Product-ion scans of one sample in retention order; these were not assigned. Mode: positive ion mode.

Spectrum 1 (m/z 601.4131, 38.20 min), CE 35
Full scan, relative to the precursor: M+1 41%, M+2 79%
BEGIN PEAKS
(221.2026;10),
(223.2687;7),
(365.3570;3),
(366.2872;4),
(373.3210;4),
(377.2957;4),
(379.3004;4),
(391.3695;5),
(443.3566;7),
(495.4725;4),
(507.3271;5),
(508.5225;26),
(509.4145;100),
(564.3397;3),
(565.5038;6),
(581.3784;13),
(582.5781;19),
(583.5173;35)
END PEAKS

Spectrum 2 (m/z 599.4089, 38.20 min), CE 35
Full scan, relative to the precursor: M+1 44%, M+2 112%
BEGIN PEAKS
(207.0850;3),
(209.2551;3),
(221.1944;16),
(233.2885;4),
(281.3085;5),
(287.2642;3),
(299.2970;4),
(359.1895;3),
(364.3704;4),
(373.3486;4),
(377.2277;5),
(391.4548;5),
(441.4255;6),
(489.4119;4),
(493.4099;4),
(507.4302;100),
(563.4947;7),
(581.3476;48)
END PEAKS

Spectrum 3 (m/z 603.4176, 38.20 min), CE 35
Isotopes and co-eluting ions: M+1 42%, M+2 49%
BEGIN PEAKS
(209.2567;5),
(221.2128;4),
(223.2634;13),
(239.2051;3),
(281.2954;4),
(366.3850;4),
(379.3430;6),
(393.2847;4),
(419.3849;4),
(445.4616;6),
(509.2054;5),
(510.3379;22),
(511.3738;100),
(565.4609;6),
(582.7968;9),
(583.4768;19),
(584.4229;18),
(585.4517;33)
END PEAKS

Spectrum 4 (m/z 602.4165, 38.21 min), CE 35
BEGIN PEAKS
(221.2662;12),
(223.1974;11),
(379.3787;7),
(391.3551;7),
(392.3650;5),
(443.3003;7),
(444.3713;8),
(509.3094;82),
(510.3547;100),
(546.5372;7),
(563.4887;8),
(564.5161;6),
(565.5502;6),
(566.4707;7),
(581.4985;18),
(582.4860;18),
(583.4521;53),
(584.4390;57)
END PEAKS

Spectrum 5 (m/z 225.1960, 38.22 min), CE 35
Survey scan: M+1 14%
BEGIN PEAKS
(83.0491;5),
(100.0751;100),
(101.0817;6),
(143.1468;6),
(182.9378;1),
(207.0198;2),
(208.1665;3),
(209.1327;1)
END PEAKS

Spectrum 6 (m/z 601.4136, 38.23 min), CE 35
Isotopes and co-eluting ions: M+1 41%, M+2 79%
BEGIN PEAKS
(209.1479;5),
(221.1994;10),
(223.2246;8),
(281.2433;7),
(287.2718;3),
(299.2260;4),
(391.1761;4),
(417.3840;4),
(443.4551;6),
(491.4048;4),
(508.3441;16),
(509.3729;100),
(545.4462;4),
(563.5486;4),
(565.4180;6),
(581.3625;12),
(582.5663;17),
(583.4651;34)
END PEAKS

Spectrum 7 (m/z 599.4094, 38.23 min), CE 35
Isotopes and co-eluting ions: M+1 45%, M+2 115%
BEGIN PEAKS
(207.1885;4),
(221.2276;13),
(233.1752;3),
(237.2766;3),
(281.2980;4),
(299.3170;4),
(359.3533;3),
(364.3047;4),
(373.2407;4),
(377.3011;4),
(391.2162;4),
(415.2874;3),
(441.4013;8),
(489.3487;5),
(507.3260;100),
(539.3714;3),
(563.4658;9),
(581.3298;44)
END PEAKS

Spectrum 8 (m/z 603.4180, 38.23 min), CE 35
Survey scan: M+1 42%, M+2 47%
BEGIN PEAKS
(209.2056;4),
(223.1329;13),
(235.2949;4),
(283.2899;3),
(366.3224;4),
(367.3255;4),
(379.3584;5),
(393.3305;5),
(419.2184;4),
(445.3062;7),
(497.5018;5),
(510.4329;16),
(511.3707;100),
(565.4461;7),
(582.5870;4),
(583.4340;21),
(584.5605;12),
(585.5508;22)
END PEAKS

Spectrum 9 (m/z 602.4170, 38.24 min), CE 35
BEGIN PEAKS
(221.2160;11),
(223.1677;12),
(379.2034;6),
(392.2713;6),
(417.3389;6),
(443.2946;7),
(444.3216;6),
(508.7081;9),
(509.3681;73),
(510.3741;100),
(546.4175;8),
(564.4500;6),
(565.3806;7),
(566.4761;9),
(581.3353;13),
(582.4042;18),
(583.4689;57),
(584.3918;58)
END PEAKS

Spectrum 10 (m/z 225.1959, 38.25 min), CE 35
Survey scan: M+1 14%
BEGIN PEAKS
(83.0206;4),
(100.0445;100),
(101.1371;7),
(143.1514;8),
(182.9046;2),
(207.0570;3),
(208.1102;6),
(209.1815;2)
END PEAKS

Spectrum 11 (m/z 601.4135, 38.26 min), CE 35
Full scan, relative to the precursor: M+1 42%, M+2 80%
BEGIN PEAKS
(209.1012;4),
(211.2017;3),
(221.1070;9),
(223.2265;7),
(281.2163;5),
(391.4062;3),
(417.3361;4),
(443.4050;5),
(495.4564;4),
(507.2726;3),
(508.4756;21),
(509.3775;100),
(563.4224;5),
(564.5034;3),
(565.4996;6),
(581.4516;10),
(582.6085;14),
(583.4772;33)
END PEAKS

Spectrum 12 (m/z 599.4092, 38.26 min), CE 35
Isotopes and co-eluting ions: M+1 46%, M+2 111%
BEGIN PEAKS
(209.1952;5),
(221.2057;16),
(233.2202;3),
(247.2773;3),
(281.2393;6),
(299.2900;4),
(359.4357;4),
(364.3247;3),
(377.2212;8),
(391.4034;5),
(441.3837;10),
(489.4486;5),
(493.3060;4),
(507.3355;100),
(525.4503;3),
(539.3672;3),
(563.4073;8),
(581.4247;47)
END PEAKS

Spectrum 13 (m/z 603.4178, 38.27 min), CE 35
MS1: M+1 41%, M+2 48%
BEGIN PEAKS
(209.2605;5),
(221.1892;5),
(223.1449;11),
(281.3238;4),
(283.0908;4),
(366.3565;4),
(379.3854;4),
(393.2576;6),
(445.3775;6),
(509.2366;4),
(510.5170;22),
(511.4003;100),
(547.4842;3),
(565.4180;8),
(582.3505;4),
(583.4407;22),
(584.6024;13),
(585.4028;23)
END PEAKS

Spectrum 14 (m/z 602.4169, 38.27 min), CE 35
BEGIN PEAKS
(209.1509;7),
(221.1137;11),
(223.1945;10),
(247.1149;5),
(365.3116;5),
(377.3572;5),
(379.3131;6),
(443.3862;7),
(444.4371;6),
(496.4092;5),
(509.3493;73),
(510.4201;100),
(545.5149;6),
(564.3078;8),
(581.4036;13),
(582.3973;15),
(583.4634;50),
(584.3698;49)
END PEAKS

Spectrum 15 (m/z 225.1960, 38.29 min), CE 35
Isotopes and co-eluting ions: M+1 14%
BEGIN PEAKS
(83.0359;5),
(100.0715;100),
(101.1358;4),
(143.1766;9),
(183.0741;4),
(189.2376;1),
(207.1756;4),
(208.0466;8),
(209.0567;4)
END PEAKS

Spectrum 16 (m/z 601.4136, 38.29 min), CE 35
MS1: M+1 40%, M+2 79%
BEGIN PEAKS
(221.0865;11),
(223.2092;7),
(299.2333;3),
(373.3253;3),
(379.3128;4),
(391.4677;4),
(393.4205;5),
(417.2302;5),
(443.3842;8),
(495.3757;5),
(507.4068;4),
(508.5076;22),
(509.3477;100),
(563.4403;4),
(565.4671;8),
(581.4566;13),
(582.3887;14),
(583.3721;40)
END PEAKS

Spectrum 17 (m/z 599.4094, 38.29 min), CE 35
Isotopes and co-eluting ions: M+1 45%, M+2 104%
BEGIN PEAKS
(207.2332;3),
(209.1870;4),
(221.2687;14),
(233.1848;4),
(281.2744;5),
(299.1809;4),
(364.3948;5),
(365.3176;4),
(377.3411;6),
(391.3077;6),
(415.2286;3),
(441.3013;9),
(489.4523;5),
(493.2917;4),
(507.3768;100),
(539.3597;4),
(563.3671;9),
(581.3596;48)
END PEAKS

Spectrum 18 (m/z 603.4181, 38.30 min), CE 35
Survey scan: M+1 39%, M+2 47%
BEGIN PEAKS
(209.1119;4),
(211.2530;3),
(221.1313;4),
(223.2629;13),
(283.3549;3),
(301.3146;3),
(366.3828;3),
(379.3347;4),
(445.3165;7),
(509.6577;5),
(510.5943;20),
(511.3845;100),
(547.3418;4),
(565.4840;5),
(582.5953;6),
(583.3929;25),
(584.4694;14),
(585.5078;22)
END PEAKS

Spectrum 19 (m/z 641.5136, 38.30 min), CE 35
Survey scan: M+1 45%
BEGIN PEAKS
(269.3111;4),
(285.3324;5),
(287.3382;10),
(337.2806;13),
(339.3312;7),
(359.3029;4),
(475.3473;4),
(489.4476;3),
(503.4435;4),
(529.3641;5),
(531.5164;10),
(543.6058;4),
(549.5396;43),
(557.5071;7),
(567.5277;12),
(585.4111;3),
(605.6146;5),
(623.4080;100)
END PEAKS

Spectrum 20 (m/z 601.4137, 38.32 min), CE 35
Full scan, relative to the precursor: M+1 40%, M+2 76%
BEGIN PEAKS
(209.0570;6),
(221.2009;19),
(223.2481;8),
(281.2708;8),
(299.2623;7),
(377.3041;8),
(391.3315;9),
(443.3688;8),
(507.3632;40),
(508.4084;38),
(509.3824;100),
(510.3197;20),
(563.4575;9),
(565.4158;6),
(581.3915;53),
(582.4628;26),
(583.4560;33),
(584.3843;11)
END PEAKS

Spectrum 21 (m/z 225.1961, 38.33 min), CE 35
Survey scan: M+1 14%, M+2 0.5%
BEGIN PEAKS
(83.0789;5),
(100.0617;100),
(143.1771;7),
(183.1441;1),
(189.1629;1),
(207.1075;3),
(209.1466;4)
END PEAKS

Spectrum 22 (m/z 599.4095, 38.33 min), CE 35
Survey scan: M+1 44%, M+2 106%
BEGIN PEAKS
(209.0588;4),
(221.2115;14),
(281.2929;4),
(299.2803;3),
(359.3376;3),
(364.3029;4),
(365.3253;3),
(373.2852;4),
(377.2360;5),
(391.4185;5),
(441.2833;6),
(489.4631;3),
(493.3636;4),
(507.3625;100),
(538.3276;3),
(539.2863;5),
(563.4542;10),
(581.3853;50)
END PEAKS

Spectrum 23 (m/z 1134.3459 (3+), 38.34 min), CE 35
BEGIN PEAKS
(753.7065;50),
(797.2466;100),
(825.6982;52),
(931.6848;41),
(987.9933;26),
(988.6431;31),
(1024.0605;29),
(1080.0903;30),
(1080.6937;37),
(1116.0826;26),
(1172.4507;35),
(1240.2842;34),
(1425.1138;24),
(1649.9261;21),
(1650.7675;32),
(1750.1642;25),
(1806.5892;43),
(1807.5961;21)
END PEAKS

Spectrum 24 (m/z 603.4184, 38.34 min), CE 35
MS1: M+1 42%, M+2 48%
BEGIN PEAKS
(221.2487;4),
(223.1737;10),
(225.2331;3),
(235.2722;4),
(366.2831;4),
(379.3235;6),
(393.3287;4),
(419.3063;5),
(445.3754;7),
(509.5091;6),
(510.4745;24),
(511.4664;100),
(547.5505;4),
(565.5113;6),
(582.4818;4),
(583.3746;23),
(584.4631;17),
(585.4045;24)
END PEAKS

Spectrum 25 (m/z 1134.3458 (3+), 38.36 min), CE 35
BEGIN PEAKS
(753.6945;74),
(796.9996;100),
(797.6078;75),
(798.2588;81),
(825.7532;81),
(826.8477;39),
(931.8512;51),
(988.9167;51),
(1023.8770;56),
(1080.3567;43),
(1081.0719;32),
(1173.3352;42),
(1240.2983;38),
(1425.4465;32),
(1650.4683;35),
(1749.5707;45),
(1806.3987;52),
(1807.4993;48)
END PEAKS

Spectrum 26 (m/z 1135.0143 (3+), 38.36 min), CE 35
BEGIN PEAKS
(753.8486;40),
(797.2950;100),
(798.0892;29),
(825.8201;43),
(826.6519;31),
(875.4246;19),
(931.9060;27),
(988.4543;32),
(989.2014;23),
(1023.9503;29),
(1024.5923;27),
(1080.4510;29),
(1424.3446;21),
(1651.2311;19),
(1749.5175;22),
(1750.5131;25),
(1807.4562;28),
(1808.4387;20)
END PEAKS

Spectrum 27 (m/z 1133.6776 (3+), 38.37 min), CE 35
BEGIN PEAKS
(725.2912;100),
(791.7900;46),
(796.9949;17),
(809.9241;34),
(815.4188;13),
(841.3611;36),
(964.5674;20),
(988.3857;89),
(1052.2516;76),
(1353.3799;47),
(1424.4897;92),
(1537.4802;94),
(1806.6373;41)
END PEAKS

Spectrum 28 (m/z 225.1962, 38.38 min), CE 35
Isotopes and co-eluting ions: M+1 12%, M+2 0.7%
BEGIN PEAKS
(83.0298;4),
(100.0555;100),
(143.1794;9),
(183.1381;2),
(184.0074;1),
(189.1994;1),
(207.1680;5),
(209.0171;7)
END PEAKS

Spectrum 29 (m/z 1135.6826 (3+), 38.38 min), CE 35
BEGIN PEAKS
(753.6539;40),
(754.4952;26),
(797.3190;65),
(798.2154;100),
(799.1311;31),
(825.9880;25),
(826.8484;53),
(876.4437;33),
(932.3582;28),
(933.2236;33),
(988.8557;50),
(989.7871;40),
(1025.4675;30),
(1081.4644;40),
(1749.5468;26),
(1750.6127;29),
(1807.5833;41),
(1808.6949;29)
END PEAKS

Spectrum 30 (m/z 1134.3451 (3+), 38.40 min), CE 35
BEGIN PEAKS
(753.7247;41),
(797.2411;100),
(798.1772;54),
(826.2131;36),
(875.2339;22),
(932.2554;30),
(988.2866;36),
(989.4186;28),
(1023.8684;28),
(1024.8251;26),
(1080.8989;28),
(1240.3197;20),
(1353.4296;19),
(1424.3308;19),
(1650.5204;19),
(1749.5573;25),
(1806.2235;28),
(1807.4153;28)
END PEAKS

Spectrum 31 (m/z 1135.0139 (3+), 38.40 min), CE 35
BEGIN PEAKS
(753.7895;36),
(797.3058;100),
(798.2158;44),
(825.7554;51),
(826.6294;32),
(875.3624;26),
(932.0518;36),
(988.3510;25),
(989.1636;39),
(1024.3461;56),
(1081.2496;42),
(1173.2878;21),
(1650.5518;22),
(1651.5327;22),
(1749.3068;22),
(1750.6324;22),
(1806.2927;23),
(1807.3138;28)
END PEAKS

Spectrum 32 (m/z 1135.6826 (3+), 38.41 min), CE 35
BEGIN PEAKS
(754.3290;46),
(797.3350;59),
(798.0136;89),
(798.7794;91),
(825.8556;31),
(826.7732;100),
(876.2806;50),
(933.3094;51),
(988.6147;30),
(989.4169;62),
(1024.2118;31),
(1024.9617;45),
(1081.9794;42),
(1174.1245;33),
(1651.4086;38),
(1750.6171;33),
(1807.1292;40),
(1808.4501;55)
END PEAKS

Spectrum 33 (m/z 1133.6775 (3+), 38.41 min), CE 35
BEGIN PEAKS
(868.6604;100),
(875.1531;57),
(877.7869;82),
(1023.3590;84),
(1115.6849;28),
(1431.5021;87)
END PEAKS

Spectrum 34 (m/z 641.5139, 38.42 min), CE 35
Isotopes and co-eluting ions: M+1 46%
BEGIN PEAKS
(269.2211;5),
(285.2279;6),
(287.2624;12),
(337.3672;16),
(339.2686;6),
(359.3054;3),
(361.4291;4),
(451.3491;4),
(489.4008;4),
(503.4473;4),
(529.3116;6),
(531.5026;10),
(543.5442;7),
(549.4303;49),
(557.5733;7),
(567.5003;12),
(605.5396;6),
(623.4741;100)
END PEAKS

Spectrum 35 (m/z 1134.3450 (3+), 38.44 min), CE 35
BEGIN PEAKS
(754.2260;30),
(796.9706;64),
(797.8872;100),
(825.5137;27),
(826.3093;40),
(931.8610;30),
(988.3604;44),
(989.3032;27),
(1023.8052;39),
(1024.6703;22),
(1080.4160;35),
(1116.5255;23),
(1240.2523;22),
(1353.4010;23),
(1424.2500;24),
(1749.3951;26),
(1806.5975;36),
(1807.6019;24)
END PEAKS

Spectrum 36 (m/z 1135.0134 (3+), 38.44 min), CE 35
BEGIN PEAKS
(753.7106;49),
(797.2762;100),
(798.0257;51),
(825.8820;56),
(826.6677;24),
(875.8046;27),
(931.8488;33),
(988.3198;27),
(989.0607;32),
(1024.4558;47),
(1080.4603;26),
(1081.2247;29),
(1173.3840;27),
(1424.3394;29),
(1650.6866;27),
(1750.3812;26),
(1806.3074;24),
(1807.2919;27)
END PEAKS

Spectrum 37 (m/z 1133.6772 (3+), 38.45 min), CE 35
BEGIN PEAKS
(755.1379;45),
(1010.7529;100),
(1087.9340;44),
(1173.8035;40)
END PEAKS

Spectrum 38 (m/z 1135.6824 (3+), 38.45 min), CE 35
BEGIN PEAKS
(754.7688;82),
(797.3413;74),
(798.3385;100),
(799.1141;72),
(817.8723;35),
(827.0144;37),
(827.6378;43),
(876.6580;40),
(989.4197;59),
(1024.2209;35),
(1025.3080;80),
(1081.4139;58),
(1082.3354;48),
(1241.1158;40),
(1750.1630;38),
(1751.5408;39),
(1807.7772;36),
(1808.9249;37)
END PEAKS

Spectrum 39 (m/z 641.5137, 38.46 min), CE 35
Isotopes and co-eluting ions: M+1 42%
BEGIN PEAKS
(267.2241;4),
(269.2461;4),
(285.2547;7),
(287.2373;11),
(337.3050;15),
(339.3378;5),
(361.2785;4),
(477.4775;4),
(489.5046;5),
(503.4403;6),
(529.3668;4),
(531.5206;10),
(543.5067;6),
(549.4200;39),
(557.4212;8),
(567.4811;14),
(605.5179;6),
(623.4647;100)
END PEAKS

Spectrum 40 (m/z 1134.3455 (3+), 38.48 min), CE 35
BEGIN PEAKS
(753.7404;40),
(797.2357;100),
(798.2369;40),
(825.8011;46),
(826.7660;24),
(932.3855;34),
(988.3770;37),
(989.3446;27),
(1023.8774;29),
(1024.7102;21),
(1080.3794;31),
(1081.3938;21),
(1240.2654;23),
(1424.4546;20),
(1749.7694;18),
(1806.4716;22),
(1807.3883;25),
(1808.5365;19)
END PEAKS

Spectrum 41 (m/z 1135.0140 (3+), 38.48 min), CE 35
BEGIN PEAKS
(753.8268;54),
(797.2987;100),
(798.1243;59),
(825.5962;38),
(826.8837;32),
(875.3342;33),
(932.2512;61),
(988.2733;24),
(989.0083;45),
(1023.9816;42),
(1024.7812;35),
(1080.5168;27),
(1081.2609;32),
(1240.2798;31),
(1424.3009;30),
(1749.6486;23),
(1750.6354;25),
(1807.5110;40)
END PEAKS

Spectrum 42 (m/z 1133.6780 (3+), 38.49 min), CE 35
BEGIN PEAKS
(723.6425;100),
(837.5959;89),
(1061.7280;10),
(1115.5947;26),
(1434.3578;66)
END PEAKS

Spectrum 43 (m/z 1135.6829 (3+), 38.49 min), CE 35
BEGIN PEAKS
(753.8240;33),
(754.6520;31),
(797.2935;38),
(798.0122;60),
(798.8583;86),
(826.5292;51),
(827.2875;56),
(876.8856;40),
(932.7090;33),
(988.6815;44),
(989.8076;45),
(1025.6812;53),
(1081.9115;100),
(1241.3845;37),
(1424.7057;35),
(1750.4662;31),
(1751.9012;30),
(1807.8861;40)
END PEAKS

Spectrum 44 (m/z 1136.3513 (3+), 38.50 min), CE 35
BEGIN PEAKS
(799.2172;100),
(828.1200;37),
(876.6329;31),
(934.1029;57),
(991.9706;41),
(1026.4524;80),
(1027.4427;71),
(1082.3904;50),
(1117.9237;31),
(1170.2275;45),
(1243.2249;40),
(1354.5857;37),
(1437.4258;41),
(1652.1956;48),
(1752.4680;31),
(1809.1145;53),
(1809.9828;52),
(1894.4183;44)
END PEAKS

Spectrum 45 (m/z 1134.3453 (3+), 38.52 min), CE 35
BEGIN PEAKS
(754.3328;32),
(797.2389;100),
(798.0331;37),
(798.7208;22),
(825.7971;45),
(932.2120;26),
(988.3667;43),
(989.2903;30),
(1023.8263;34),
(1024.6316;26),
(1080.8958;35),
(1116.6021;18),
(1353.4152;21),
(1424.4677;22),
(1650.4315;22),
(1749.6746;30),
(1806.3690;32),
(1807.4703;24)
END PEAKS

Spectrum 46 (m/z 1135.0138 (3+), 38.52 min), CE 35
BEGIN PEAKS
(753.7656;44),
(754.6017;23),
(797.2216;100),
(798.1489;50),
(825.8553;50),
(826.8505;33),
(931.9730;38),
(988.4286;42),
(989.1346;21),
(1024.3936;48),
(1080.9215;44),
(1172.8335;31),
(1240.3125;22),
(1425.2705;26),
(1749.6241;27),
(1750.6632;28),
(1806.5496;28),
(1807.6168;21)
END PEAKS

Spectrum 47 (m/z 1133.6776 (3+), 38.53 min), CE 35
BEGIN PEAKS
(806.6946;100),
(969.2441;16),
(1052.6956;5)
END PEAKS

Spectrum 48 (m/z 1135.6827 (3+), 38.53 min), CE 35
BEGIN PEAKS
(753.7708;26),
(754.4882;33),
(797.4098;63),
(798.2587;100),
(799.1031;34),
(817.3104;28),
(818.1554;26),
(826.5457;28),
(827.1980;43),
(933.4833;38),
(989.4233;46),
(990.1787;26),
(1081.5413;36),
(1082.2722;34),
(1117.0896;27),
(1750.5231;27),
(1751.4641;33),
(1807.6444;37)
END PEAKS

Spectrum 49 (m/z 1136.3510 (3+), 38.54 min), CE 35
BEGIN PEAKS
(754.2559;31),
(755.1666;42),
(798.3110;100),
(799.0631;68),
(799.6826;55),
(827.3105;77),
(828.3654;43),
(933.3141;32),
(934.0342;30),
(990.4723;70),
(1025.1128;35),
(1026.2186;62),
(1082.4308;54),
(1083.3982;47),
(1242.0029;34),
(1752.4768;36),
(1807.5344;33),
(1808.6115;41)
END PEAKS

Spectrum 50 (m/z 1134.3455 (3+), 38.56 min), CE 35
BEGIN PEAKS
(753.7283;42),
(797.2257;100),
(798.2233;41),
(825.7717;46),
(826.6633;27),
(931.8621;32),
(988.3215;32),
(989.2860;24),
(1023.8658;37),
(1024.7883;25),
(1080.8440;34),
(1240.2474;21),
(1353.2930;19),
(1650.5321;17),
(1749.4657;25),
(1750.6096;22),
(1806.3866;36),
(1807.5315;22)
END PEAKS

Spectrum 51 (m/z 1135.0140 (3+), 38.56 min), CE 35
BEGIN PEAKS
(753.8024;49),
(797.2668;100),
(798.1578;51),
(825.8438;53),
(826.6041;36),
(875.3309;25),
(931.9719;40),
(932.7961;28),
(988.8511;60),
(1024.4519;65),
(1080.9750;54),
(1240.3337;26),
(1353.3323;25),
(1424.6392;24),
(1650.5442;24),
(1651.4061;26),
(1749.4680;29),
(1807.5594;36)
END PEAKS

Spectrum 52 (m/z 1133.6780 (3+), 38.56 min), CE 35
BEGIN PEAKS
(955.2343;76),
(1105.7460;100),
(1353.1660;42)
END PEAKS

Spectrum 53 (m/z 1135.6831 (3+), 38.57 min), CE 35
BEGIN PEAKS
(754.0560;37),
(755.2325;34),
(797.5048;59),
(798.2927;100),
(799.3114;41),
(826.4437;38),
(827.3530;30),
(932.9366;31),
(933.8220;26),
(989.1747;35),
(990.3220;47),
(1024.8480;25),
(1025.5117;37),
(1081.9619;36),
(1425.4220;26),
(1650.7402;26),
(1808.3278;31),
(1809.3615;26)
END PEAKS

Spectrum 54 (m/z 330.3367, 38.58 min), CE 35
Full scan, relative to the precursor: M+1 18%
BEGIN PEAKS
(97.0135;2),
(102.0753;62),
(106.0028;100),
(255.1519;2),
(272.1073;3),
(283.8674;3),
(284.9952;6),
(295.2255;18),
(302.0367;2)
END PEAKS

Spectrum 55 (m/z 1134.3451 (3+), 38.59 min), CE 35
BEGIN PEAKS
(753.7128;85),
(754.7419;37),
(796.9684;98),
(797.5698;100),
(798.1978;63),
(825.7601;83),
(826.5660;45),
(932.2578;52),
(988.2048;47),
(989.1555;57),
(1023.9116;69),
(1024.9822;47),
(1080.3727;72),
(1240.3436;44),
(1424.2660;41),
(1750.4288;39),
(1806.4666;56),
(1807.4801;42)
END PEAKS

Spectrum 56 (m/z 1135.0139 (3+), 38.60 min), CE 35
BEGIN PEAKS
(753.7181;47),
(797.2914;100),
(798.1744;68),
(825.7460;47),
(826.5475;39),
(931.9146;35),
(932.6678;30),
(988.5635;26),
(989.2670;36),
(1024.1138;33),
(1024.7942;35),
(1080.4480;36),
(1081.0925;34),
(1173.0693;27),
(1650.4438;26),
(1750.4701;34),
(1807.5084;33),
(1808.4696;28)
END PEAKS

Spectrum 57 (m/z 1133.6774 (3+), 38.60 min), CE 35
BEGIN PEAKS
(714.6184;39),
(855.3341;5),
(1089.5376;100)
END PEAKS

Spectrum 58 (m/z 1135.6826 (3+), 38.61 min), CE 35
BEGIN PEAKS
(753.9760;37),
(754.8690;27),
(797.3170;65),
(798.1909;100),
(799.0267;26),
(825.8990;28),
(826.8364;58),
(933.3188;39),
(988.8857;33),
(989.8075;58),
(1024.9349;31),
(1080.9910;37),
(1082.1311;44),
(1240.1427;27),
(1650.5414;29),
(1651.8451;37),
(1808.5485;29),
(1809.6622;32)
END PEAKS

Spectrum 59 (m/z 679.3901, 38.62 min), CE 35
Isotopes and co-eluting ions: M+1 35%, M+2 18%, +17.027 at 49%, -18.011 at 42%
BEGIN PEAKS
(239.1723;12),
(277.0074;14),
(355.1190;17),
(419.0884;16),
(497.5157;10),
(515.0842;11),
(517.4449;30),
(525.7573;12),
(535.2146;14),
(537.4133;11),
(627.3310;18),
(643.4539;22),
(647.4557;10),
(648.3171;11),
(658.5585;20),
(660.7104;62),
(661.4129;100),
(662.2454;11)
END PEAKS

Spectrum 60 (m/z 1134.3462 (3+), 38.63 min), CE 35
BEGIN PEAKS
(753.5432;23),
(754.2500;25),
(797.2055;100),
(798.1003;64),
(825.7360;44),
(826.7705;32),
(931.8439;35),
(932.8246;29),
(988.3733;42),
(1023.7983;28),
(1080.4341;34),
(1172.8243;28),
(1240.2581;25),
(1650.5370;22),
(1749.4620;24),
(1750.5316;32),
(1806.5541;32),
(1807.5780;29)
END PEAKS

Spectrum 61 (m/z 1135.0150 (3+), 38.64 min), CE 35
BEGIN PEAKS
(753.7775;35),
(797.3052;100),
(798.1059;51),
(825.7751;47),
(826.6274;30),
(875.2491;25),
(931.9025;29),
(988.8025;44),
(1023.8982;36),
(1024.8000;24),
(1080.3300;30),
(1081.1970;35),
(1240.5417;27),
(1425.3217;24),
(1749.4301;25),
(1750.5809;31),
(1806.5413;25),
(1807.6111;34)
END PEAKS

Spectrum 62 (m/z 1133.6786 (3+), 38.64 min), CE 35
BEGIN PEAKS
(717.1188;9),
(739.3881;37),
(825.7750;24),
(901.2830;100),
(1020.4447;19),
(1113.6096;8),
(1115.7831;45),
(1749.7098;8)
END PEAKS

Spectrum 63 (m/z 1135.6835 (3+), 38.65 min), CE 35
BEGIN PEAKS
(754.7212;32),
(797.1508;25),
(798.0989;100),
(799.0322;42),
(826.7534;35),
(932.5706;25),
(989.4534;23),
(990.1143;27),
(1024.1783;25),
(1025.4430;44),
(1081.8120;51),
(1173.2207;22),
(1426.5089;21),
(1652.4689;26),
(1751.5378;21),
(1806.5656;28),
(1807.4613;21),
(1808.7181;24)
END PEAKS

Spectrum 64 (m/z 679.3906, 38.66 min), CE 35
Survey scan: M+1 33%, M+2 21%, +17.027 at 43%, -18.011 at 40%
BEGIN PEAKS
(351.8826;8),
(441.1508;8),
(457.4528;11),
(471.1104;8),
(493.0775;8),
(515.3212;10),
(516.2512;22),
(517.2067;12),
(537.3946;20),
(579.4926;9),
(619.5356;9),
(625.4102;9),
(639.0200;7),
(643.5131;14),
(647.3786;8),
(659.4663;30),
(660.3852;22),
(661.3391;100)
END PEAKS

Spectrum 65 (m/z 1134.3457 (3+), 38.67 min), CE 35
BEGIN PEAKS
(753.7456;39),
(797.2274;100),
(798.2818;38),
(825.7819;40),
(875.2865;18),
(931.8091;32),
(988.4196;40),
(989.4016;25),
(1024.0732;39),
(1080.4357;33),
(1081.4143;18),
(1240.2789;19),
(1424.5629;19),
(1650.4017;19),
(1749.5192;20),
(1750.6456;20),
(1806.4730;31),
(1807.4089;18)
END PEAKS

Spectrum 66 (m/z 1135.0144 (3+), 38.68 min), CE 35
BEGIN PEAKS
(753.7996;44),
(797.3614;100),
(798.2398;40),
(825.7673;44),
(826.6705;37),
(931.9351;32),
(932.7181;22),
(988.8394;53),
(1023.8873;44),
(1024.7710;34),
(1081.0326;41),
(1240.2449;23),
(1424.3036;24),
(1425.2968;21),
(1650.5951;21),
(1749.6757;23),
(1750.6212;30),
(1807.5066;37)
END PEAKS

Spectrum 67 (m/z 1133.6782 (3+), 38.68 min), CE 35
BEGIN PEAKS
(589.6816;14),
(613.0665;28),
(729.7950;21),
(753.5764;23),
(756.0704;36),
(796.9428;25),
(808.3918;18),
(926.8010;13),
(931.1060;42),
(991.7310;16),
(1113.9216;22),
(1115.6124;100),
(1169.4480;28),
(1520.5421;21),
(1806.8395;65)
END PEAKS

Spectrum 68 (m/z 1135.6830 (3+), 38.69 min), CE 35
BEGIN PEAKS
(753.8999;30),
(754.7141;42),
(797.3772;59),
(798.2940;100),
(799.1473;40),
(826.1791;29),
(827.1802;46),
(876.2076;28),
(933.2928;30),
(989.3068;52),
(1024.9736;42),
(1080.7380;31),
(1081.8715;46),
(1173.8456;23),
(1651.4664;31),
(1750.8914;24),
(1808.2721;24),
(1809.2115;35)
END PEAKS

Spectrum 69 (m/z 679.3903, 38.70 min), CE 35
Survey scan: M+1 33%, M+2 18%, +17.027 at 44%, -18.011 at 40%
BEGIN PEAKS
(277.1229;14),
(349.3182;7),
(491.3756;9),
(499.4506;17),
(507.5603;7),
(510.9015;8),
(517.1958;28),
(535.2883;9),
(581.4588;11),
(615.4540;8),
(619.7147;16),
(620.4911;12),
(623.5265;10),
(643.5171;12),
(647.3547;33),
(658.5972;7),
(660.3100;16),
(661.3821;100)
END PEAKS

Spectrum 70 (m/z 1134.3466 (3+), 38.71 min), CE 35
BEGIN PEAKS
(753.4275;20),
(797.2733;100),
(798.2089;44),
(825.7726;38),
(826.6882;28),
(932.3474;26),
(988.3621;34),
(989.2457;24),
(1023.7886;30),
(1024.7832;23),
(1081.1465;35),
(1240.2959;26),
(1353.3444;18),
(1424.3024;24),
(1650.4545;21),
(1749.6405;23),
(1806.5613;33),
(1807.5087;18)
END PEAKS

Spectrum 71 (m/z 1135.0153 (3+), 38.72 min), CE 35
BEGIN PEAKS
(753.7600;46),
(797.2517;100),
(798.1388;61),
(825.7676;57),
(826.7279;34),
(931.7767;31),
(932.6211;29),
(988.3802;50),
(989.2625;30),
(1023.7812;30),
(1024.4788;41),
(1080.4666;31),
(1081.4197;43),
(1173.3335;32),
(1240.2202;28),
(1651.5802;27),
(1750.6552;35),
(1807.0753;35)
END PEAKS

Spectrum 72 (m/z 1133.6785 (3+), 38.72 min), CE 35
BEGIN PEAKS
(440.1429;22),
(758.1544;27),
(782.1709;100),
(1051.3715;44),
(1089.9839;86),
(1320.7219;72)
END PEAKS

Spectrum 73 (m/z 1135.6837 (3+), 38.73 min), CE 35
BEGIN PEAKS
(753.7509;31),
(754.7161;34),
(797.2787;43),
(798.1647;100),
(799.2023;43),
(817.8173;20),
(826.1835;31),
(827.1593;31),
(876.4559;28),
(932.0205;26),
(933.1089;46),
(989.2776;39),
(990.0896;23),
(1024.4390;33),
(1025.3727;38),
(1082.2886;29),
(1117.5454;23),
(1809.3293;23)
END PEAKS

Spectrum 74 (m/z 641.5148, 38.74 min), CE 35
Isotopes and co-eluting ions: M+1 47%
BEGIN PEAKS
(269.2782;5),
(285.3330;6),
(287.2311;12),
(337.3351;13),
(339.3370;8),
(361.3365;4),
(463.3604;4),
(489.4305;4),
(503.3998;5),
(515.3686;4),
(529.3478;4),
(531.4503;13),
(543.5356;5),
(549.4974;49),
(557.5943;6),
(567.4681;14),
(605.5096;5),
(623.5151;100)
END PEAKS

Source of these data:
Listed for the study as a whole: Physcomitrium patens, blank sample
Instrument: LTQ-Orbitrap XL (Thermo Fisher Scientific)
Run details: tissue: gametophore; treatment: 18O treatment; strain: Gransden
Data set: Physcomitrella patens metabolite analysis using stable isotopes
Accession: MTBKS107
